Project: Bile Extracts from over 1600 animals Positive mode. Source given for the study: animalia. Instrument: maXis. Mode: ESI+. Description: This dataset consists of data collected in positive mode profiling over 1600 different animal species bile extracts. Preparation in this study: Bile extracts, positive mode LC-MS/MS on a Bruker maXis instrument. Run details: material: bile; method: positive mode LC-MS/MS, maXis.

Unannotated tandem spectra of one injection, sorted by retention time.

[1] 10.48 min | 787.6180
419.2740,100%
787.6204,71%
420.2771,26%
421.2797,4%
785.6000,2%
703.5253,2%
335.1807,1%
418.2599,1%
403.2405,1%

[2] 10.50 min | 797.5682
419.2751,100%
432.2695,73%
729.5759,60%
343.2254,42%
730.5840,33%
711.5538,18%
344.2299,18%
361.2322,18%
370.3595,16%
731.5834,16%
433.2647,15%
712.5208,14%
712.5655,12%
420.2812,11%
259.2354,11%
345.2350,10%
226.9502,10%
360.1793,10%
158.9662,10%
403.2458,10%
434.2722,10%
217.1925,8%
730.4711,8%
418.2495,8%
727.5768,7%
728.5372,7%
369.3501,7%
435.2632,7%
294.9244,7%
396.2797,7%
184.0733,7%
417.2481,7%
427.2499,7%
403.2792,6%
755.5515,6%
456.8360,6%

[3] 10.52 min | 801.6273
801.6331,100%
419.2755,98%
432.2632,62%
435.2662,48%
420.2774,36%
799.6141,34%
434.2890,25%
730.5817,22%
417.2562,18%
226.9468,15%
343.2180,15%
433.2734,15%
432.2131,14%
436.2704,14%
712.5533,13%
729.5792,13%
237.1056,12%
418.2321,12%
417.2167,11%
421.2804,10%
435.2196,10%
294.9374,9%
419.1825,9%
401.2397,8%
731.5697,8%
403.2246,8%
434.2301,8%
158.9686,8%
400.2405,7%
757.6227,6%
423.2678,6%
799.4851,6%
418.2691,5%
158.9535,5%
161.1379,5%
798.5905,5%

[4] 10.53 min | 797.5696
729.5814,100%
419.2686,93%
432.2721,56%
343.2232,48%
730.5874,36%
420.2822,25%
361.2295,23%
711.5843,23%
731.5370,21%
433.2833,17%
711.5280,17%
344.2324,15%
400.2578,13%
712.5667,12%
147.0986,11%
431.2450,11%
226.9499,10%
727.5889,10%
435.2685,10%
728.5041,10%
369.3135,10%
420.2407,9%
184.0698,9%
369.3494,9%
396.2730,9%
421.2610,8%
434.2825,8%
357.2273,8%
369.2356,8%
794.5561,8%
175.1460,7%
432.1678,7%
400.2030,7%
795.7233,7%
712.4559,7%
209.1489,7%

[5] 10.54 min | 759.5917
759.5910,100%
391.2436,85%
389.2632,85%
757.5968,74%
356.2187,29%
390.2617,27%
388.2425,24%
756.5909,21%
392.2509,20%
358.1963,14%
226.9514,6%
341.2101,6%
377.2289,5%
357.2205,5%
371.2511,5%
237.1480,4%
405.2625,4%
359.2033,4%
393.2541,4%
369.3536,4%
389.1702,3%
361.2396,3%
356.1587,3%
216.9220,3%
373.2340,3%
161.1255,3%
360.2092,3%
184.0701,2%
388.1694,2%
389.1186,2%
372.2620,2%
177.0851,2%
378.2249,2%
757.3483,2%
393.2252,2%
390.1583,2%

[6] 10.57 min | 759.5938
759.5925,100%
391.2432,96%
389.2644,59%
757.5963,56%
356.2197,24%
390.2625,23%
756.5884,22%
392.2445,20%
388.2472,20%
358.1989,11%
357.2227,6%
359.2173,6%
377.2271,5%
373.2316,5%
226.9523,5%
393.2502,5%
341.2025,4%
237.1428,4%
756.4979,4%
177.0873,4%
184.0742,3%
392.1825,3%
371.2395,3%
405.2563,3%
361.2340,3%
216.9300,2%
605.4951,2%
161.1294,2%
755.5964,2%
378.2098,2%
147.1173,2%
757.3559,2%
406.2612,1%
158.9627,1%
358.1347,1%
352.8937,1%

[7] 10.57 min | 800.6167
419.2732,100%
800.6092,93%
435.2660,57%
432.2709,51%
226.9520,30%
420.2768,28%
730.5760,21%
729.5663,21%
417.2536,18%
343.2216,17%
434.2823,16%
433.2728,14%
432.2227,12%
362.9266,11%
419.2131,11%
421.2761,10%
418.2601,10%
436.2717,10%
317.1727,10%
797.6177,9%
729.4933,8%
730.5013,8%
731.5768,8%
403.2318,8%
400.2451,8%
387.2569,8%
335.1835,8%
797.5771,7%
798.5660,7%
417.1988,6%
435.2015,6%
798.6361,6%
369.2271,5%
147.1098,5%
712.5853,5%
385.2452,5%

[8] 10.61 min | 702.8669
226.9514,100%
158.9623,32%
369.3542,25%
336.2516,19%
294.9328,10%
330.2046,9%
184.0713,8%
318.2386,7%
369.3018,7%
161.1277,6%
362.9276,6%
243.2076,6%
331.2096,6%
227.9516,5%
370.3378,5%
337.2570,5%
203.1769,5%
334.1905,4%
201.1514,4%
369.2784,4%
332.2086,4%
430.9131,4%
700.5624,4%
362.8922,4%
135.1188,4%
175.1485,4%
233.2301,3%
699.5529,3%
175.1354,3%
383.3289,3%
167.0558,3%
364.9673,3%
165.1730,3%
337.1825,3%
109.1050,3%
149.1302,3%

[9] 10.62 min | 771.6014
771.5991,100%
389.2640,100%
405.2586,94%
226.9518,40%
390.2641,23%
406.2607,21%
403.2430,15%
391.2445,14%
387.2519,12%
158.9634,6%
371.2500,6%
769.5834,6%
405.1750,6%
401.2291,6%
407.2506,6%
341.2082,5%
388.2518,4%
404.2497,4%
392.2423,3%
294.9315,3%
362.9200,3%
687.5236,3%
373.2334,2%
768.5969,2%
319.1873,2%
390.2019,2%
335.1855,2%
402.2580,2%
755.5734,2%
336.1921,2%
430.9221,2%
405.1035,2%
342.2143,2%
768.5507,2%
378.2224,1%
357.2225,1%

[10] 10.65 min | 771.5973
771.5984,100%
405.2581,84%
389.2643,79%
226.9509,33%
390.2701,23%
403.2483,18%
406.2611,17%
387.2462,15%
391.2407,14%
769.5824,7%
405.1671,6%
371.2571,6%
158.9637,5%
404.2507,5%
335.1752,5%
407.2617,4%
430.9092,4%
392.2387,4%
341.2054,3%
755.5994,3%
362.9176,3%
294.9375,3%
373.2299,3%
388.2418,3%
401.2310,3%
147.1189,2%
406.1994,2%
377.2227,2%
359.2119,2%
756.5892,2%
399.2322,2%
390.2034,2%
768.5942,2%
369.3521,2%
402.2621,2%
223.1262,2%

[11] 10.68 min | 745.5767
377.2294,100%
745.5776,54%
375.2484,26%
378.2316,25%
743.5939,18%
376.2543,8%
200.9510,7%
379.2374,4%
349.1941,4%
377.1249,4%
359.2111,2%
336.9201,2%
742.5612,2%
270.9723,2%
135.0005,1%
357.2070,1%
369.3602,1%
343.2153,1%
226.9394,1%
727.5707,1%

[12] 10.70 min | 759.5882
391.2438,100%
759.5896,88%
757.5916,27%
392.2465,22%
356.2175,20%
389.2613,18%
756.5872,17%
388.2450,16%
390.2636,10%
357.2200,8%
177.0856,6%
237.1445,6%
226.9536,5%
605.4894,4%
393.2532,3%
358.2046,3%
377.2315,3%
405.2590,2%
359.2180,2%
341.2121,2%
756.5007,2%
361.2363,2%
361.1873,1%
757.4049,1%
391.1132,1%
357.1513,1%
195.0970,1%
373.2265,1%
239.1613,1%
725.5665,1%
606.4998,1%
216.9218,1%
392.1625,1%
362.2368,1%

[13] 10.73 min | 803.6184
803.6210,100%
419.2729,91%
435.2687,64%
801.6261,63%
417.2597,46%
420.2787,26%
226.9520,23%
800.6339,16%
432.2686,16%
436.2489,14%
436.2805,14%
418.2615,13%
800.5829,11%
317.1733,11%
434.2792,10%
419.1849,9%
433.2679,8%
403.2420,6%
369.3507,6%
799.6179,5%
237.1070,5%
335.1581,5%
404.2581,5%
685.5199,5%
421.2773,5%
801.4471,4%
400.2549,4%
335.1874,4%
370.2398,4%
372.2555,4%
158.9597,4%
221.1138,4%
239.1603,4%
168.1403,4%
135.1126,3%
294.9396,3%

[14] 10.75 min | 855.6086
787.6147,100%
788.6165,60%
419.2739,35%
226.9523,20%
387.2513,19%
789.6384,12%
276.1478,12%
488.2971,12%
362.9191,12%
420.2816,12%
490.3148,11%
852.6851,11%
243.9434,10%
226.9144,10%
789.6086,10%
369.2382,9%
310.9211,9%
200.9515,8%
312.9944,8%
853.6740,8%
430.9143,8%
135.0011,7%
853.7398,7%
227.9402,6%
161.1337,6%
309.2728,6%
476.3089,6%
790.6240,6%
207.2131,6%
786.6185,6%
269.1101,6%
447.3339,6%
176.0585,6%
401.3336,6%
416.2765,5%
445.8234,5%

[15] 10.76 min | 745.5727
377.2272,100%
745.5742,48%
378.2310,27%
375.2452,12%
743.5846,9%
200.9508,5%
376.2511,5%
379.2341,4%
377.1324,3%
349.1954,3%
270.9776,2%
359.2185,2%
336.9235,2%
226.9488,1%
361.2309,1%
369.3098,1%
135.0000,1%
727.5540,1%
257.2162,1%
369.3531,1%
742.5449,1%
377.0222,1%
404.9199,1%
742.5817,1%

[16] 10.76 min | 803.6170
803.6079,100%
419.2758,90%
435.2714,77%
801.6332,62%
417.2579,33%
420.2780,32%
226.9494,21%
432.2685,19%
800.6201,18%
436.2756,12%
418.2603,10%
237.1120,10%
434.2766,10%
800.5638,9%
403.2480,7%
401.2604,6%
317.1732,6%
799.6052,5%
433.2725,5%
437.2895,5%
417.1938,5%
801.4680,5%
294.9434,5%
417.1472,4%
437.2566,4%
221.1150,4%
421.2703,4%
362.9220,4%
685.5180,4%
158.9544,4%
161.1352,3%
732.5870,3%
563.4520,3%
420.2074,3%
787.6085,3%
498.9019,3%

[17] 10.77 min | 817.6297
817.6342,100%
815.6277,89%
446.2866,74%
814.6263,71%
449.2860,48%
419.2682,29%
450.2807,24%
418.2517,21%
447.2786,17%
447.3016,17%
346.2041,13%
451.2676,12%
415.2668,12%
786.5980,12%
435.2678,11%
446.1943,11%
755.5601,11%
814.5345,10%
814.4669,9%
414.2721,9%
158.9697,9%
226.9294,9%
135.0027,8%
270.9805,8%
448.3034,8%
348.1786,8%
745.5570,7%
204.0980,7%
391.2497,7%
401.2361,7%
387.2463,7%
386.2366,7%
335.1879,7%
345.2017,7%
754.6033,7%
449.1850,6%

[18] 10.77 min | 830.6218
830.6303,100%
462.2859,39%
226.9509,31%
828.6256,15%
463.2812,11%
759.6058,10%
760.6166,10%
461.2818,10%
759.5729,9%
352.8896,8%
218.0757,7%
161.1373,7%
216.9183,7%
391.2396,7%
389.2111,7%
464.2918,6%
226.9109,6%
430.2553,6%
828.7381,5%
390.2054,5%
352.8467,5%
431.2719,5%
294.9378,5%
787.6223,5%
757.5936,5%
237.1398,5%
419.2841,5%
200.9486,5%
362.9200,5%
465.2723,4%
428.2303,4%
449.2838,4%
369.3499,4%
446.2955,4%
433.2659,4%
757.5374,4%

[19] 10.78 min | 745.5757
377.2295,100%
745.5732,57%
378.2296,19%
743.5811,11%
375.2490,11%
349.1962,6%
200.9514,5%
379.2299,5%
376.2522,3%
369.3465,3%
378.1742,2%
336.9224,2%
270.9635,2%
743.4481,2%
350.1972,2%
226.9555,2%
361.2336,2%
343.2253,2%
158.9656,1%
742.5767,1%
226.9203,1%
725.5403,1%
406.9553,1%
727.5601,1%
377.0993,1%
363.2080,1%
362.2436,1%
95.0818,1%
357.2013,1%
358.2005,1%

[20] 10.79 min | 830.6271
830.6208,100%
462.2812,56%
226.9502,46%
463.2893,21%
218.0806,17%
759.5750,17%
828.6384,12%
460.2825,10%
761.6201,9%
464.3065,9%
759.6391,8%
461.2887,8%
760.5539,8%
158.9602,7%
420.8799,7%
352.8916,7%
354.8875,7%
448.2843,7%
758.5771,7%
433.2755,6%
827.6924,6%
462.1720,6%
463.4272,6%
294.9389,6%
369.3459,6%
346.1967,6%
372.2760,6%
389.2021,6%
431.2545,5%
135.0043,5%
464.2423,5%
745.5751,5%
370.3525,5%
347.1847,5%
218.9207,5%
787.6026,5%

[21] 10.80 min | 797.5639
419.2757,100%
729.5710,71%
343.2202,47%
730.5852,47%
432.2810,32%
226.9524,28%
730.5386,25%
361.2390,23%
418.2681,14%
420.2837,13%
430.2608,13%
417.2676,13%
401.2648,13%
420.2638,11%
369.3559,11%
200.9572,10%
388.2443,9%
387.2393,9%
416.2854,9%
731.5718,9%
711.5555,8%
433.2435,8%
793.6234,8%
369.2311,8%
216.9187,8%
759.6516,8%
320.8560,8%
344.2260,8%
184.0830,7%
384.2391,7%
752.6025,7%
193.1947,7%
285.2512,7%
731.5021,7%
119.0817,6%
257.2212,6%

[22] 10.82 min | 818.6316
818.6402,100%
449.2832,78%
446.2838,64%
815.6390,52%
814.6349,46%
816.6460,38%
447.2896,36%
450.2941,34%
418.2563,24%
451.2679,18%
448.3018,18%
226.9468,17%
346.2056,14%
270.9823,12%
419.2708,11%
345.2182,11%
703.5248,10%
345.2016,9%
204.0950,9%
787.6055,9%
335.1836,9%
816.5226,9%
714.5417,8%
754.6031,8%
147.1193,8%
415.2744,8%
414.2336,7%
436.2448,7%
570.5262,7%
786.6164,7%
362.9086,7%
385.2420,7%
432.2550,7%
344.2203,7%
253.1840,7%
201.1731,6%

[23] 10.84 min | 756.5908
391.2429,100%
756.5909,22%
389.2594,21%
388.2460,20%
356.2182,17%
392.2487,15%
390.2439,13%
319.1862,12%
318.1782,9%
687.5396,6%
357.2150,5%
358.1850,5%
686.5380,4%
226.9495,4%
686.4933,4%
371.2581,3%
184.0688,3%
727.5650,3%
753.5874,3%
388.1599,3%
237.1477,2%
687.4479,2%
341.2133,2%
361.2332,2%
373.2389,2%
358.2261,2%
377.2289,2%
387.2515,2%
359.1928,2%
754.7184,2%
369.2433,2%
362.2310,2%
377.1970,2%
95.0807,2%
392.1936,2%
135.1123,1%

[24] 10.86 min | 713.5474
345.1984,100%
317.1755,67%
713.5533,67%
346.1974,36%
318.1778,17%
345.1433,11%
317.1078,9%
346.1491,9%
226.9500,8%
158.9599,8%
367.3529,8%
259.2441,8%
344.2215,8%
359.2215,8%
711.5422,8%
347.1790,7%
229.1999,7%
369.3491,7%
151.1563,6%
161.1344,6%
348.2089,6%
248.2071,6%
175.1542,6%
219.2103,5%
179.1769,5%
711.6637,5%
343.1964,5%
176.0635,5%
112.1190,5%

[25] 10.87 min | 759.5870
759.5883,100%
391.2432,94%
392.2493,20%
757.5827,15%
389.2630,12%
318.1802,10%
319.1859,10%
390.2593,8%
687.5327,7%
388.2472,6%
356.2174,5%
756.5859,5%
686.5255,5%
320.1882,3%
686.4908,3%
393.2423,3%
358.1959,3%
357.2261,2%
688.5231,2%
377.2271,2%
371.2504,2%
226.9494,2%
359.2229,2%
237.1433,1%
147.0386,1%
686.4409,1%
757.4259,1%
405.2564,1%
605.4915,1%
193.0831,1%
216.9212,1%
361.2351,1%
341.1873,1%
195.1378,1%
359.1792,1%
177.0918,1%

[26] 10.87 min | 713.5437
345.1999,100%
713.5466,69%
317.1688,61%
346.2007,25%
318.1691,15%
711.6596,10%
711.5141,8%
226.9565,7%
135.1190,7%
359.2214,7%
158.9681,7%
367.3336,6%
179.1417,6%
345.1246,5%
711.4016,5%
184.0739,5%
711.6071,5%
255.1932,4%
265.1440,4%
345.0627,4%

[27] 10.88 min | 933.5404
226.9488,100%
158.9644,55%
729.5797,19%
931.6609,12%
930.6497,11%
362.9299,10%
354.8950,8%
867.6650,7%
730.5931,7%
591.9647,6%
554.3430,6%
343.2196,6%
729.4878,6%
176.9747,6%
663.4531,6%
728.7971,6%
153.0896,6%
801.5628,6%
270.9836,5%
294.9397,5%
461.1598,5%
730.5493,5%
134.9868,5%
548.2339,5%
731.5751,5%
801.6459,5%

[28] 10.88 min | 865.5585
729.5777,100%
730.5731,42%
729.5132,25%
343.2168,23%
226.9589,19%
862.6451,13%
731.5647,12%
500.2982,9%
730.4749,8%
835.6329,8%
361.2183,8%
861.6418,7%
862.5765,7%
481.2720,7%
863.6330,7%
319.2242,7%
480.2847,6%
495.3293,6%
711.5655,5%
101.0684,5%
730.3672,5%
256.9587,5%
861.5974,5%
396.1965,5%
283.1439,5%
734.3550,5%

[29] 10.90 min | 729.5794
343.2238,100%
729.5786,89%
361.2330,39%
344.2250,17%
711.5646,17%
362.2363,8%
712.5685,7%
685.4422,6%
727.5818,4%
686.4310,4%
184.0715,4%
345.2143,3%
369.3501,3%
303.1937,3%
727.5459,3%
360.2139,3%
383.3237,3%
363.2517,2%
726.5577,2%
713.5800,2%
711.4888,2%
343.1071,2%
359.2200,2%
362.1933,2%
358.2357,2%
226.9471,2%
161.1189,2%
147.1137,2%
362.1566,2%
363.1895,2%
348.2083,2%
175.1522,1%
687.4202,1%
359.1406,1%
121.1023,1%
137.1367,1%

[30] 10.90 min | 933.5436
226.9530,100%
158.9633,43%
729.5796,16%
730.5906,12%
227.9417,9%
730.4857,8%
159.9605,8%
929.7016,7%
931.6876,7%
731.5618,7%
929.6245,7%
361.2329,6%
731.6060,5%
931.6382,5%
147.1194,5%
104.9888,5%
111.1238,4%
219.0956,4%
109.1087,4%
796.6035,4%
739.5658,4%
419.3013,4%
249.1375,3%
344.2057,3%
215.1497,3%
430.9188,3%
